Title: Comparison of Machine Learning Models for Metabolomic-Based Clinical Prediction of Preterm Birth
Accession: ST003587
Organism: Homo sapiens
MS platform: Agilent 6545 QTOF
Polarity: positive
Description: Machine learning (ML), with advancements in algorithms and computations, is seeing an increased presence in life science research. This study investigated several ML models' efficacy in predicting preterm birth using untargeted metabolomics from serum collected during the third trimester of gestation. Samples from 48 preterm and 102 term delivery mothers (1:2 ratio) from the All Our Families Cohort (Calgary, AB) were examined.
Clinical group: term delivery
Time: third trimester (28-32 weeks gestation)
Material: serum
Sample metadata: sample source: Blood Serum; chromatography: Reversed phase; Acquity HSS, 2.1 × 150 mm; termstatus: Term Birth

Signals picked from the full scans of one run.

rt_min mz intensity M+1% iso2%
3.86 225.073 3.3e3 - -
3.86 97.065 1.1e3 - -
3.86 270.130 1.2e3 - -
3.87 215.089 2.2e3 - -
3.87 285.130 1.7e3 - -
3.87 307.127 1.5e3 23 -
3.87 556.308 6.7e2 - -
3.87 185.114 3.5e3 10 -
3.87 505.300 1.7e3 - -
3.88 370.106 9.6e2 - -
3.88 202.180 7.2e2 - -
3.88 194.050 6.7e2 - -
3.88 524.282 6.2e2 - -
3.88 171.065 2.2e3 - -
3.88 256.024 9.1e2 - -
3.88 115.075 7.0e2 - -
3.89 257.135 8.6e2 - -
3.89 375.056 6.3e2 - -
3.90 138.091 2.8e3 - -
3.90 196.096 1.6e3 - -
3.90 309.180 9.4e2 - -
3.90 104.536 8.7e2 - -
3.90 273.064 7.8e2 - -
3.90 125.523 6.8e2 - -
3.90 308.109 6.7e2 - -
3.90 191.044 1.3e3 - -
3.90 529.293 1.0e3 - -
3.90 134.547 9.3e2 - -
3.90 151.074 8.7e2 - -
3.90 193.997 7.4e2 - -
3.91 233.126 2.4e3 - -
3.91 215.028 7.1e2 - -
3.91 330.177 1.6e3 17 -
3.92 243.120 2.5e3 14 -
3.92 199.058 2.2e3 - -
3.92 208.094 1.2e3 - -
3.92 359.166 9.2e2 - -
3.92 240.158 7.1e2 - -
3.92 179.127 1.6e3 - -
3.92 125.107 1.6e3 - -
